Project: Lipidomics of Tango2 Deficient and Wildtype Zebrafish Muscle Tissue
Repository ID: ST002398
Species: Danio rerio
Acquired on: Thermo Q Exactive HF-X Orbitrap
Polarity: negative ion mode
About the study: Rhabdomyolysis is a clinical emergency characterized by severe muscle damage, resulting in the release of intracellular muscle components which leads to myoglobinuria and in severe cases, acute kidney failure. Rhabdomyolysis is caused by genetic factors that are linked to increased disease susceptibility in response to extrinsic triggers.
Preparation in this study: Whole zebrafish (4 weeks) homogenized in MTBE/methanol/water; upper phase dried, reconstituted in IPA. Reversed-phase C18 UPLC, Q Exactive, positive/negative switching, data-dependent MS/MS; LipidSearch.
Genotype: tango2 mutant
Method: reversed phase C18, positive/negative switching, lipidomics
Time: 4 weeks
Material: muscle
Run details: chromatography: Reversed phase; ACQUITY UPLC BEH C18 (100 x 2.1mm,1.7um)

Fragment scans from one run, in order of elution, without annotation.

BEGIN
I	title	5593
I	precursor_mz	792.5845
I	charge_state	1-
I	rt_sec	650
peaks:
329.2493 (999) 269.2492 (867) 283.2648 (825) 255.2336 (743) 303.2333 (421) 309.2798 (263) 78.9581 (139) 140.0114 (128) 241.2180 (113) 196.0386 (88)
732.5605 (87) 60.9339 (75) 285.2597 (72) 702.7738 (71) 60.9306 (67) 269.2819 (61) 168.0434 (50) 59.0128 (50)
END

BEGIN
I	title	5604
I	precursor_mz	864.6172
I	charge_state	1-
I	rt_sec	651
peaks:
709.4086 (999) 213.0144 (769) 60.9427 (423) 172.0255 (267) 425.9088 (260) 424.5074 (256) 61.9138 (221)
END

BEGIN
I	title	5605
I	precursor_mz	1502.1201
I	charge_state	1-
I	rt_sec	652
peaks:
281.2492 (999) 255.2334 (377) 716.5302 (87) 709.5794 (67) 140.0116 (56) 283.2604 (39) 1399.4236 (35)
END

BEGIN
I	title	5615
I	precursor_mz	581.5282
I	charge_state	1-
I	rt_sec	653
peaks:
60.9430 (999) 368.0412 (932) 297.2933 (668) 200.2485 (515) 376.9285 (484) 94.0557 (471) 148.9044 (468) 52.9190 (464) 191.9044 (451) 225.0161 (448)
61.9865 (442)
END

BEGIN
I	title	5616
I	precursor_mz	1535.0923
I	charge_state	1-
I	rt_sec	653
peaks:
303.2338 (999) 283.2661 (827) 304.2359 (303) 710.2671 (280) 281.2470 (240) 284.2693 (126) 766.5497 (92) 106.1532 (90) 117.4425 (84) 140.0129 (76)
140.0551 (76) 267.4319 (76) 723.2501 (76) 205.1978 (76) 1077.5026 (75) 359.9895 (74)
END

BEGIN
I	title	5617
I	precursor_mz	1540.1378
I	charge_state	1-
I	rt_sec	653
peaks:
303.2335 (999) 283.2649 (640) 766.5465 (126) 259.2420 (94) 281.2475 (71) 710.2654 (66) 196.0379 (55) 329.2470 (53) 140.0113 (51) 269.2500 (49)
480.3150 (49) 1483.6764 (39) 599.2503 (38) 388.2399 (34) 199.8262 (34) 1105.4562 (34) 299.2555 (33) 316.3222 (31)
END

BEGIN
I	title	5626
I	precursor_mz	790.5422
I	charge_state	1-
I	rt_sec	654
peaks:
283.2685 (999) 327.2337 (668) 140.0112 (233) 78.9581 (182) 301.7073 (157) 281.2507 (107) 480.3104 (101) 196.0373 (99) 60.9352 (95) 229.1981 (84)
255.2352 (69) 312.2087 (61) 210.2367 (59) 100.8876 (59) 513.1335 (56) 163.9648 (53)
END

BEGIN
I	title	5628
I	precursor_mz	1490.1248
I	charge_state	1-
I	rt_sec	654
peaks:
281.2492 (999) 255.2336 (271) 716.5283 (70) 709.6594 (66) 742.5493 (36) 283.2621 (34) 303.2315 (31)
END

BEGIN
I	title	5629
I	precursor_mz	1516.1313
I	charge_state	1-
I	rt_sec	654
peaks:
281.2492 (999) 283.2640 (101) 303.2327 (101) 742.5446 (72) 301.7068 (72) 709.7272 (63) 304.2338 (57) 140.0115 (47) 255.2309 (35) 196.0378 (30)
END

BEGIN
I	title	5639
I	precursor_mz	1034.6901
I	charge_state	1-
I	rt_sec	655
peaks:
327.2340 (999) 439.3591 (892) 283.2448 (589) 78.9580 (304) 168.0430 (218) 664.4360 (130) 974.6713 (125) 336.9649 (117) 701.6871 (115) 347.1972 (105)
END

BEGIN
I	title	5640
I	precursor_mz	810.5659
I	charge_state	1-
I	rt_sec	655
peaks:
281.2493 (999) 349.2757 (378) 283.2653 (192) 78.9583 (97) 152.9954 (89) 61.9874 (72) 60.9356 (50) 269.2507 (43) 701.6830 (38) 140.0115 (37)
419.2566 (36) 478.2950 (35) 303.2356 (33) 282.2534 (31)
END

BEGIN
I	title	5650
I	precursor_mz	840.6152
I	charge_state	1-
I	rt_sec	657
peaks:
331.2644 (999) 702.2689 (260) 78.9582 (248) 60.9351 (237) 152.9951 (181) 780.6046 (161) 796.4722 (158) 60.9382 (153) 236.1430 (148) 74.9099 (134)
597.6111 (134) 81.0905 (131)
END

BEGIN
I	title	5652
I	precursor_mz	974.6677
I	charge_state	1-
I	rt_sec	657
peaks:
215.0608 (999) 327.2332 (670) 439.3581 (590) 283.2430 (429) 215.0872 (251) 301.7029 (176) 168.0426 (166) 224.0693 (157) 78.9584 (155) 664.4381 (95)
472.7251 (87) 137.0923 (85) 450.8834 (83) 705.5551 (82)
END

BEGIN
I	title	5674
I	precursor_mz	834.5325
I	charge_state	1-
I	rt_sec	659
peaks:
283.2654 (999) 152.9954 (426) 78.9581 (279) 419.2581 (139) 437.2684 (79) 327.2337 (65) 60.9369 (57) 96.9686 (51) 702.2127 (46)
END

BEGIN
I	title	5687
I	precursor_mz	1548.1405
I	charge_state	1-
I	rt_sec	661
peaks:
327.2336 (999) 283.2412 (340) 774.5440 (335) 464.3134 (313) 301.7033 (202) 446.3034 (171) 140.0110 (126) 196.0384 (111) 229.1949 (100) 279.2317 (93)
702.2090 (91) 1132.1648 (86) 463.5881 (81) 1048.1381 (80) 977.7166 (79) 163.9221 (76) 119.0417 (71) 151.8284 (70)
END

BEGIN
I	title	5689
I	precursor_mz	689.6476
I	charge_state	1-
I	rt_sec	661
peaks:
689.6486 (999) 60.9332 (134) 255.2336 (108) 617.6318 (73) 661.6520 (61) 671.6311 (57) 78.9577 (52) 73.0286 (52) 647.6292 (51) 97.0653 (50)
94.0156 (47) 77.1051 (46) 256.9542 (45)
END

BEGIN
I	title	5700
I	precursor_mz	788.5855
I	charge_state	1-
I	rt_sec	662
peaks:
281.2493 (999) 78.9582 (114) 283.2650 (71) 60.9363 (65) 728.5649 (61) 152.9954 (49) 702.0919 (47) 59.0129 (43) 464.3148 (37)
END

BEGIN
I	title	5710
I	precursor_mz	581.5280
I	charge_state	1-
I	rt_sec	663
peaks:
60.9357 (999) 368.0397 (913) 60.9387 (723) 95.1312 (557) 239.0134 (541) 112.8831 (534) 309.2707 (525) 329.9980 (492)
END

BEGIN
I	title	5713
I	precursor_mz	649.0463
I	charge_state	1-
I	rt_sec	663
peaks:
649.0466 (999) 435.0228 (181) 213.0146 (33) 60.9331 (33) 629.0403 (26) 580.0507 (26) 436.0307 (14) 541.2514 (14) 581.8636 (14) 387.0234 (14)
343.8138 (13) 183.1088 (12) 123.1339 (11)
END

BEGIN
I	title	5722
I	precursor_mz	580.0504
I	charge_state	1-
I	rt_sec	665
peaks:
580.0503 (999) 367.0358 (92) 560.0474 (20) 559.0365 (17) 60.9385 (12) 491.0431 (9) 511.0485 (8) 141.9561 (6) 115.9658 (6) 249.8137 (6)
END

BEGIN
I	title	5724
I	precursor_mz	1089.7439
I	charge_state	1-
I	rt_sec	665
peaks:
290.0888 (999) 87.0079 (635) 1089.7407 (140) 126.0555 (113) 142.0506 (110) 113.0236 (104) 418.2569 (101) 101.0230 (96) 705.6385 (87) 313.3351 (86)
308.7891 (86) 275.2152 (81) 138.0567 (78) 153.0180 (78) 85.0702 (72)
END

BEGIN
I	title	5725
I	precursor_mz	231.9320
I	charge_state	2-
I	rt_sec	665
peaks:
175.9415 (999) 99.9249 (904) 187.9417 (651) 115.9200 (569) 186.9338 (532) 116.9278 (497) 143.9514 (456) 100.9327 (441) 129.9359 (370) 142.9437 (318)
144.9227 (251) 84.9379 (249) 157.9310 (158) 218.9239 (138) 147.9463 (134) 218.6716 (122) 113.9408 (121) 85.9458 (85)
END

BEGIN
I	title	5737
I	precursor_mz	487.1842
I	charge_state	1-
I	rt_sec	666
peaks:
259.1068 (999) 73.0397 (702) 487.1835 (603) 173.0580 (76) 85.0397 (71) 301.1164 (45) 426.9992 (30)
END

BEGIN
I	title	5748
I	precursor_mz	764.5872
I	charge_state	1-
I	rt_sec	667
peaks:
255.2335 (999) 329.2489 (91) 704.5625 (67) 78.9579 (54) 60.9408 (45) 466.3306 (38) 285.2585 (35) 283.2663 (34) 701.6710 (33) 701.7914 (32)
END

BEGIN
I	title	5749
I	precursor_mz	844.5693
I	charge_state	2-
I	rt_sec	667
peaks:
329.2494 (999) 283.2671 (841) 307.2648 (635) 281.2489 (467) 279.2338 (458) 792.5593 (452) 327.2337 (406) 784.5882 (399) 295.2656 (368) 269.2488 (340)
776.5634 (226) 297.2785 (217) 285.2597 (193) 466.3304 (164) 480.3094 (132) 844.5745 (126) 196.0378 (120) 267.2321 (118)
END

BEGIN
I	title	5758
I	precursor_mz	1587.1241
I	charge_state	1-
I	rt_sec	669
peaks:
329.2493 (999) 283.2650 (951) 284.2685 (277) 330.2526 (268) 285.2564 (239) 329.2907 (128) 480.3109 (127) 792.5549 (123) 793.5732 (106) 702.7479 (87)
286.2610 (86) 196.0375 (85) 140.0116 (75) 845.5826 (72) 702.6279 (71) 1376.4733 (70) 116.5966 (69) 719.4664 (62)
END

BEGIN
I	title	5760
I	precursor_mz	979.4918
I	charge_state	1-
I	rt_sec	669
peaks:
529.2274 (999) 196.0381 (511) 78.9582 (430) 283.2659 (388) 575.2208 (326) 280.9774 (214) 308.9752 (195) 499.2133 (176) 203.9294 (171) 252.9458 (153)
857.9561 (144) 473.2032 (140) 293.2375 (132) 350.3931 (126) 230.9394 (125) 139.9892 (123) 276.3021 (113)
END

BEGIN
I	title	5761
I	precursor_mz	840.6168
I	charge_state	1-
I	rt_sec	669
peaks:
303.2333 (999) 78.9581 (230) 494.3622 (178) 60.9343 (151) 702.2814 (135) 283.2640 (122) 259.2418 (110) 780.6014 (102) 641.1127 (89) 60.9314 (84)
554.2034 (77) 431.4359 (75) 641.2428 (72) 59.0129 (72)
END

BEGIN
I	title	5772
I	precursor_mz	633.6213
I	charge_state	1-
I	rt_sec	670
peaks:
633.6210 (999) 60.9370 (33) 524.2139 (18) 480.6875 (14) 93.0397 (14) 185.1567 (12) 50.9929 (11)
END

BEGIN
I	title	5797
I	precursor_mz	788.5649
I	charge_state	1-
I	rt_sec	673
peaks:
59.0128 (999) 89.0234 (959) 327.2333 (619) 283.2714 (526) 382.3318 (496) 71.0129 (484) 101.0234 (443) 78.9581 (433) 281.2495 (423) 152.9955 (292)
478.3340 (232) 119.0346 (225) 281.2842 (207) 113.0234 (198) 140.0113 (156) 60.9326 (147) 196.0379 (128) 460.3190 (128)
END

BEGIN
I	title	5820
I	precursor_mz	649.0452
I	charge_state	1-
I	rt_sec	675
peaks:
649.0464 (999) 435.0237 (201) 215.1802 (152) 629.0388 (25) 213.0140 (23) 580.0500 (20) 60.8926 (19) 347.0116 (18) 387.0254 (16) 60.8896 (14)
434.0281 (14) 436.0294 (14) 599.5935 (12) 93.1255 (12) 88.8716 (9)
END

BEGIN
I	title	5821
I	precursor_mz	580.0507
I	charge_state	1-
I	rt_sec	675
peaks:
580.0504 (999) 215.1655 (84) 367.0363 (72) 559.0378 (18) 560.0466 (14) 60.8889 (14) 491.0446 (13) 215.1905 (10) 101.8536 (6) 220.8724 (5)
END

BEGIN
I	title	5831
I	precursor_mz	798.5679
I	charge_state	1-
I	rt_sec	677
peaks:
335.2599 (999) 283.2648 (389) 281.2486 (245) 309.2799 (89) 349.2758 (72) 140.0113 (56) 78.9581 (52) 60.9373 (47) 269.2498 (46) 196.0383 (34)
267.2332 (31)
END

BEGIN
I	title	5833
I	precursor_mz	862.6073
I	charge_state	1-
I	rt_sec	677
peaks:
213.0151 (999) 60.9329 (885) 701.7654 (596) 407.7065 (441) 60.9360 (428) 435.8088 (402)
END

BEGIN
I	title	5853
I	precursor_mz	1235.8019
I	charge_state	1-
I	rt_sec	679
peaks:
290.0886 (999) 87.0080 (543) 113.0242 (136) 701.7814 (136) 168.0666 (98) 579.8089 (79) 138.0554 (77) 142.0507 (76) 163.7960 (76) 156.9039 (73)
153.9758 (66)
END

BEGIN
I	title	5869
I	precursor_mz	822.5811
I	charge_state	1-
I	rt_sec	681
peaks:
281.2492 (999) 255.2340 (502) 309.2808 (472) 283.2648 (395) 78.9580 (129) 60.9342 (115) 301.7044 (94) 772.5840 (91) 303.2314 (77) 61.9872 (70)
702.0496 (70) 269.2487 (67) 152.9945 (65) 331.2639 (55) 168.0427 (48) 61.0363 (46) 577.6569 (42) 177.9660 (42)
END

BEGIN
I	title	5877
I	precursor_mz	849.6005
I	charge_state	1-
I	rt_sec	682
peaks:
61.9874 (999) 60.9371 (44) 281.2484 (34) 701.7968 (31)
END

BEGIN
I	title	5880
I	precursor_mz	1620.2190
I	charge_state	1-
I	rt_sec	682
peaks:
281.2491 (999) 283.2649 (395) 772.5874 (325) 309.2801 (199) 255.2336 (192) 168.0432 (46) 702.0590 (40)
END

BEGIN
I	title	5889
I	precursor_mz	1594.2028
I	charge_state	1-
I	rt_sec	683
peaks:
255.2336 (999) 281.2492 (949) 283.2649 (797) 772.5916 (228) 746.5728 (178) 309.2782 (76) 168.0433 (65) 508.3459 (48) 701.8405 (31)
END

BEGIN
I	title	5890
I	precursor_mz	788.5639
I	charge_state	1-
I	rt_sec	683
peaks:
327.2332 (999) 283.2656 (580) 78.9582 (578) 281.2505 (515) 152.9950 (423) 478.3320 (375) 60.9382 (372) 702.2838 (305) 283.2380 (248) 59.0128 (230)
140.0113 (222) 196.0386 (201) 517.2562 (150) 176.9096 (138)
END

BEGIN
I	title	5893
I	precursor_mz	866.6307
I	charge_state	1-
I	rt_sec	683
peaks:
329.2497 (999) 285.2601 (365) 60.9354 (251) 702.0782 (244) 494.3640 (236) 78.9581 (172) 60.9323 (166) 806.5983 (158) 414.3792 (128) 847.8480 (127)
END

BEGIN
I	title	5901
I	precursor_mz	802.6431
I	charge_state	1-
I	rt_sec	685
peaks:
89.0235 (999) 59.0128 (844) 382.3343 (556) 355.2642 (494) 71.0130 (410) 101.0236 (389) 119.0339 (292) 113.0238 (194) 281.2859 (171) 160.8418 (171)
60.9368 (133) 281.2513 (112) 78.9582 (111) 279.2349 (105) 179.0555 (82) 329.2518 (80) 588.8807 (69) 634.8818 (58)
END

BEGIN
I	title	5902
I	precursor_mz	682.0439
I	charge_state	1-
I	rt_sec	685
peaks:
453.0336 (999) 682.0429 (453) 213.0139 (325) 143.0112 (197) 83.0493 (83) 650.0558 (65) 60.9396 (59) 60.9366 (54) 69.0336 (47) 529.2272 (41)
90.9400 (36) 241.2670 (35)
END

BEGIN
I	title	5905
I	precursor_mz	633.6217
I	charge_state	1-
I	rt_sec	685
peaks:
633.6212 (999) 215.0296 (373) 60.9385 (61) 181.1273 (24) 60.9420 (20) 94.0232 (19)
END

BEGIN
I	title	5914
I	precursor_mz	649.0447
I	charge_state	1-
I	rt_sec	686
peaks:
649.0463 (999) 435.0235 (201) 60.9369 (37) 213.0146 (32) 347.0118 (31) 629.0447 (27) 580.0528 (20) 436.0325 (19) 387.0243 (13) 367.0206 (13)
438.3622 (13) 189.1276 (12) 521.0154 (12) 440.4352 (12)
END

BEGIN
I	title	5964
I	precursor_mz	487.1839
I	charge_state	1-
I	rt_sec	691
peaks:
259.1071 (999) 73.0398 (747) 487.1840 (583) 173.0582 (86) 85.0400 (68) 447.0126 (50) 426.9920 (41) 301.6997 (39) 390.7284 (31)
END

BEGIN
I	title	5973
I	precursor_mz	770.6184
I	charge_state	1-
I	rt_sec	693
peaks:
281.2493 (999) 309.2807 (799) 59.0128 (130) 78.9582 (110) 89.0234 (109) 279.2337 (56) 119.0343 (56) 140.0112 (55) 60.9367 (54) 168.0426 (52)
71.0129 (50) 101.0236 (45) 590.5603 (34) 196.0390 (33)
END

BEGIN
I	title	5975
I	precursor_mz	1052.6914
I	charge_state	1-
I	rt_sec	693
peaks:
215.1750 (999) 327.2335 (789) 467.3867 (487) 283.2433 (350) 78.9583 (235) 215.2001 (166) 224.0697 (119) 168.0438 (109) 484.0177 (94) 85.9977 (78)
247.2891 (76) 129.0920 (75) 465.0869 (71)
END

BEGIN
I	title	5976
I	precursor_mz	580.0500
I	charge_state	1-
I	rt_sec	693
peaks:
580.0502 (999) 367.0350 (82) 559.0345 (21) 560.0457 (18) 60.9380 (18) 491.0459 (12) 367.0826 (10) 471.0259 (9) 406.8278 (6) 303.9857 (6)
66.8874 (6) 114.9772 (6) 306.2916 (5)
END

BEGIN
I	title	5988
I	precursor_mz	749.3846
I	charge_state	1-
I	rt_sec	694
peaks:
162.8388 (999) 749.3885 (239) 283.2654 (219) 152.9958 (112) 160.8418 (107) 78.9580 (73) 369.0896 (39) 60.9365 (34)
END

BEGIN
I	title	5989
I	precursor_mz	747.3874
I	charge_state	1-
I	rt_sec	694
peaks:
160.8417 (999) 283.2619 (627) 282.2526 (545) 281.2491 (484) 284.2678 (272) 747.3872 (268) 255.2336 (198) 78.9582 (131) 152.9953 (116) 285.2720 (87)
367.0905 (83) 140.0114 (65) 414.1673 (62) 256.2391 (59) 125.8730 (41)
END

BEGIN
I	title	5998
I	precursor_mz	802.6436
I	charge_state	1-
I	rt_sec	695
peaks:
281.2495 (999) 283.2645 (352) 89.0233 (270) 59.0128 (254) 71.0129 (138) 396.3513 (126) 60.9376 (110) 119.0340 (103) 701.3538 (97) 101.0235 (94)
701.4825 (80) 113.0235 (72) 78.9581 (60) 384.8047 (60) 279.2342 (58) 193.0508 (49) 123.1587 (49)
END

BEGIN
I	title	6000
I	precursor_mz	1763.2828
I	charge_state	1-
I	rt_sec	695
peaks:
281.2492 (999) 283.2649 (347) 282.2530 (190) 745.5628 (61) 284.2672 (61) 744.5656 (59) 309.2783 (45) 701.4976 (44) 480.3094 (38)
END

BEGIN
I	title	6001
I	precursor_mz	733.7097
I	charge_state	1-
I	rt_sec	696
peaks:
675.6679 (999) 715.6980 (454) 73.0285 (345) 60.9336 (186) 617.6051 (108) 249.0899 (98) 235.1919 (96)
END

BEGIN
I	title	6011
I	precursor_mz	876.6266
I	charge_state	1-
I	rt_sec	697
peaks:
876.6262 (999) 96.9592 (907) 702.5497 (178) 60.9377 (160) 77.0139 (95) 61.9876 (87) 235.2086 (82) 752.8002 (80) 157.1716 (74)
END

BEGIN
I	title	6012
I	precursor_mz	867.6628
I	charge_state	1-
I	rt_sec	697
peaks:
78.9581 (999) 168.0429 (764) 807.6416 (419) 60.9378 (187) 702.0718 (113) 172.9838 (85) 73.9104 (78) 451.5378 (75) 119.9969 (66)
END

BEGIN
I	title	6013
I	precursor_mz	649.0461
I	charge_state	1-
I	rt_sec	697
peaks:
649.0466 (999) 435.0229 (191) 629.0369 (33) 60.9360 (21) 213.0152 (21) 580.0451 (18) 60.9329 (18) 435.0839 (16) 434.0294 (16) 387.0233 (16)
347.0098 (15) 228.7361 (11) 283.1635 (11) 73.8826 (10)
END

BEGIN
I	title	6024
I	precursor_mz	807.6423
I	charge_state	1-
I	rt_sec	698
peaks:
78.9581 (999) 168.0427 (727) 807.6415 (290) 255.2332 (55) 60.9394 (43) 89.0235 (34)
END

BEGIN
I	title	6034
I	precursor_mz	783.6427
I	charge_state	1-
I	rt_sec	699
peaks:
78.9581 (999) 168.0428 (601) 783.6390 (315) 336.2639 (257) 335.2602 (236) 301.7061 (127) 60.9394 (115) 702.7096 (63) 678.4761 (41) 276.2646 (41)
END

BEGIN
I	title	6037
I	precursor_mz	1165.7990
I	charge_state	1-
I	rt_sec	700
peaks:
306.0836 (999) 87.0079 (574) 301.7044 (409) 705.7604 (282) 158.0454 (209) 116.0344 (189) 543.9089 (101) 218.0665 (97) 290.2848 (95) 272.8518 (95)
263.9410 (95)
END

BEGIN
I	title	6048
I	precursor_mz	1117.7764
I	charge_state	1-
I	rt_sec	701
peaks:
290.0887 (999) 87.0078 (629) 701.8801 (122) 142.0506 (103) 1117.7705 (102) 126.0558 (100) 113.0236 (99) 1082.2897 (87) 83.0129 (85) 648.7808 (65)
569.6903 (64) 390.0187 (61) 380.9188 (57)
END

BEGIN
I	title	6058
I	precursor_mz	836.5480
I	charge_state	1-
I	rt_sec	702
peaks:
283.2648 (999) 152.9954 (428) 78.9581 (312) 419.2532 (164) 329.2494 (95) 437.2677 (76) 284.2694 (63) 60.9390 (55) 301.7102 (53) 701.6068 (51)
96.9687 (47) 61.9874 (46) 281.2499 (44) 749.5195 (39)
END

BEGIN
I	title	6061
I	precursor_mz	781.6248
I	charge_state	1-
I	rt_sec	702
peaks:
78.9581 (999) 168.0428 (675) 781.6243 (288) 60.9336 (38)
END

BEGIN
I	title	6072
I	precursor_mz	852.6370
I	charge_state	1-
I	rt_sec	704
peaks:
215.1797 (999) 89.0236 (273) 60.8932 (202) 396.3501 (144) 101.0238 (110) 119.0339 (95) 816.6656 (94) 78.9582 (93) 71.0127 (93) 213.0141 (89)
291.0443 (68) 85.9309 (67) 67.0882 (65)
END

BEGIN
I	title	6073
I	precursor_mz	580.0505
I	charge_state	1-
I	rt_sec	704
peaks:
580.0502 (999) 367.0355 (85) 215.1590 (52) 215.1858 (34) 560.0421 (20) 60.8906 (16) 491.0489 (15) 559.0346 (14) 511.0509 (8) 415.4913 (7)
271.7876 (5)
END

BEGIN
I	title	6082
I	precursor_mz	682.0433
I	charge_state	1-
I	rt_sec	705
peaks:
453.0343 (999) 682.0436 (538) 213.0148 (403) 143.0105 (189) 650.0502 (139) 60.9378 (67) 83.0496 (42) 239.0122 (41) 92.9949 (41) 69.0338 (40)
229.0098 (40) 122.8426 (32)
END

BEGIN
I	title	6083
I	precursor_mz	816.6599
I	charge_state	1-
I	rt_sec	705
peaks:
59.0129 (999) 89.0235 (934) 71.0128 (452) 101.0237 (378) 396.3502 (349) 119.0342 (228) 281.2493 (223) 113.0237 (220) 78.9578 (210) 295.3017 (166)
168.0428 (148) 410.3606 (85) 179.0552 (73) 309.3160 (61) 816.6556 (54) 143.0345 (51) 85.0289 (45) 323.2962 (43)
END

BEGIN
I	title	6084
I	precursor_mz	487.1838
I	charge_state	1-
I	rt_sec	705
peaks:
259.1068 (999) 487.1834 (746) 73.0398 (725) 215.9682 (250) 173.0584 (82) 85.0399 (77) 446.9886 (41) 426.9834 (36) 301.1171 (31)
END

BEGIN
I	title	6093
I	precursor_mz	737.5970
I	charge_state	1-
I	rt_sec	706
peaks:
125.0963 (999) 255.2336 (622) 187.0975 (212) 499.3658 (161) 60.9390 (130) 97.0650 (117) 261.1370 (86) 111.0810 (71) 301.7069 (70) 701.9946 (70)
169.0872 (60) 243.1246 (58) 702.1063 (56) 78.9241 (44)
END

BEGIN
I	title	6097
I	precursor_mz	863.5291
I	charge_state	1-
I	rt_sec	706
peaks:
213.0144 (999) 60.9340 (784) 301.7085 (701) 701.6207 (597) 60.9372 (486) 435.0199 (365) 237.2576 (343) 580.0504 (323) 62.9343 (307)
END

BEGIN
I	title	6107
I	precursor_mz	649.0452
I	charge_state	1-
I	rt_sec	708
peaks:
649.0461 (999) 435.0226 (209) 213.0139 (35) 60.9387 (33) 629.0421 (29) 347.0098 (17) 387.0243 (16) 580.0538 (16) 367.0150 (15) 327.0006 (13)
117.8427 (11) 325.0605 (11) 167.0283 (11) 107.0542 (11)
END

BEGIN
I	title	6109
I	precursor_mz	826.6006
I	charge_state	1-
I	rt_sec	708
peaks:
349.2753 (999) 297.2808 (341) 60.9364 (65) 78.9583 (61) 702.2514 (61) 363.2928 (58) 140.0112 (46) 60.9332 (34) 216.1860 (31) 150.9230 (30)
END

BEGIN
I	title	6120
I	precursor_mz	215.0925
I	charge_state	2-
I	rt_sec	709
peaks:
125.8725 (999) 182.8595 (572) 194.9872 (560) 166.9924 (326) 157.8625 (324) 195.0072 (168) 128.9952 (160) 60.9385 (116) 159.0420 (108) 215.0928 (107)
153.1284 (106) 197.1178 (74) 186.9996 (66) 170.8704 (64) 116.9954 (63) 126.8803 (52) 61.9872 (50) 159.4375 (47)
END

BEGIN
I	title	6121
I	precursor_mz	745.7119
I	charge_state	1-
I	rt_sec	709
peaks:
745.7221 (999) 281.2488 (980) 78.9581 (808) 282.2529 (751) 168.0424 (425) 283.2643 (368) 255.2333 (345) 701.7200 (246) 284.2693 (170) 60.9364 (170)
702.0323 (132) 56.8989 (92) 385.9141 (91) 228.2448 (90) 69.9794 (84) 310.2901 (83) 72.0715 (79) 78.0941 (74)
END
